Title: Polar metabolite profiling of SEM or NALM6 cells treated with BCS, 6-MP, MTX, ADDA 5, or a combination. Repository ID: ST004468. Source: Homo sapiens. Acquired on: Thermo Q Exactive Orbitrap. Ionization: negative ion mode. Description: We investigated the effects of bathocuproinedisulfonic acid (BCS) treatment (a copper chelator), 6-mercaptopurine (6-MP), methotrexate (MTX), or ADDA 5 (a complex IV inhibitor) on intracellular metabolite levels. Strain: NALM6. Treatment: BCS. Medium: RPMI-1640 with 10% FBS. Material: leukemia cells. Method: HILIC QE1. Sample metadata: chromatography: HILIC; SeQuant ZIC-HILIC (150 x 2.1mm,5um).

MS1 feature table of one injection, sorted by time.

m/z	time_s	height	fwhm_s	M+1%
85.030	343	4.2e6	6	-
187.022	346	4.1e5	8	-
641.945	347	9.9e5	5	25
111.009	347	5.0e6	6	-
116.072	347	3.4e6	10	-
276.988	347	1.2e6	6	-
217.021	347	9.8e5	8	-
260.993	347	7.1e5	6	-
167.994	347	4.9e5	13	-
228.994	347	4.8e5	5	-
261.967	347	4.6e5	6	-
246.023	347	4.4e5	5	14
365.036	349	3.5e5	4	-
86.025	352	3.5e5	16	-
89.025	354	4.5e6	10	-
177.041	354	3.1e6	39	-
758.967	354	2.9e6	10	33
122.086	354	2.6e6	21	-
259.978	354	1.7e6	8	-
272.003	354	1.7e6	6	12
141.017	354	1.6e6	8	-
229.987	354	1.1e6	8	12
366.971	354	1.1e6	10	-
229.977	354	9.0e5	5	-
792.937	354	7.6e5	8	28
129.031	354	6.3e5	32	-
130.015	354	5.0e5	13	-
364.053	354	4.4e5	8	-
137.025	354	3.6e5	45	-
121.030	354	3.4e5	34	-
416.948	355	7.2e5	8	-
99.009	355	5.0e6	6	-
116.072	355	4.7e6	13	5
350.976	355	1.5e6	5	16
130.087	355	1.3e6	32	-
332.063	355	5.6e5	7	-
812.921	355	5.3e5	6	-
319.003	355	4.2e5	6	-
780.948	355	3.8e5	13	-
790.939	357	3.4e6	10	39
330.047	357	2.2e6	8	-
120.070	357	1.7e6	18	-
201.026	357	4.7e5	8	-
727.997	357	4.2e5	8	-
355.053	359	3.4e6	6	13
337.042	359	2.6e6	10	15
363.038	359	2.4e6	4	12
335.017	359	2.1e6	8	-
276.988	359	1.8e6	5	8
261.967	359	1.5e6	3	-
174.017	359	1.4e6	6	-
641.945	359	1.3e6	4	35
217.021	359	1.1e6	6	-
277.961	359	1.0e6	4	-
260.993	359	9.7e5	7	17
410.961	359	9.6e5	7	18
277.944	359	9.0e5	4	-
272.003	359	8.3e5	6	-
373.022	359	7.9e5	7	-
233.972	359	6.7e5	4	17
362.042	359	6.6e5	3	-
625.950	359	6.6e5	9	-
403.009	359	6.1e5	4	-
426.955	359	5.6e5	3	-
383.969	359	5.3e5	3	-
273.977	359	3.7e5	9	-
295.885	359	3.7e5	3	-
345.028	359	3.4e5	11	-
365.036	362	2.7e6	3	14
291.036	362	1.8e6	8	-
245.031	362	9.8e5	8	-
115.060	362	9.6e5	19	-
335.044	362	7.9e5	8	-
133.014	362	6.7e5	5	-
116.035	362	4.5e5	6	-
219.015	362	4.4e5	5	-
274.057	363	2.4e6	3	9
330.047	363	2.1e6	3	-
247.027	363	1.9e6	5	-
275.041	363	1.7e6	8	18
323.062	363	1.7e6	8	-
287.041	363	1.0e6	8	12
332.063	363	6.5e5	4	-
465.070	363	6.2e5	7	-
258.062	363	4.8e5	4	-
246.031	363	4.2e5	5	-
235.046	363	3.8e5	7	-
300.036	363	3.4e5	6	-
269.078	363	3.4e5	6	-
377.054	365	1.2e6	5	-
333.047	365	8.4e5	6	-
256.047	365	6.6e5	6	-
303.084	365	5.8e5	6	6
439.046	365	4.2e5	8	-
159.011	365	5.0e6	6	-
335.063	365	4.9e6	6	11
113.036	365	4.6e6	6	-
321.001	365	4.1e6	6	-
153.020	365	4.1e6	6	-
493.065	365	4.0e6	5	16
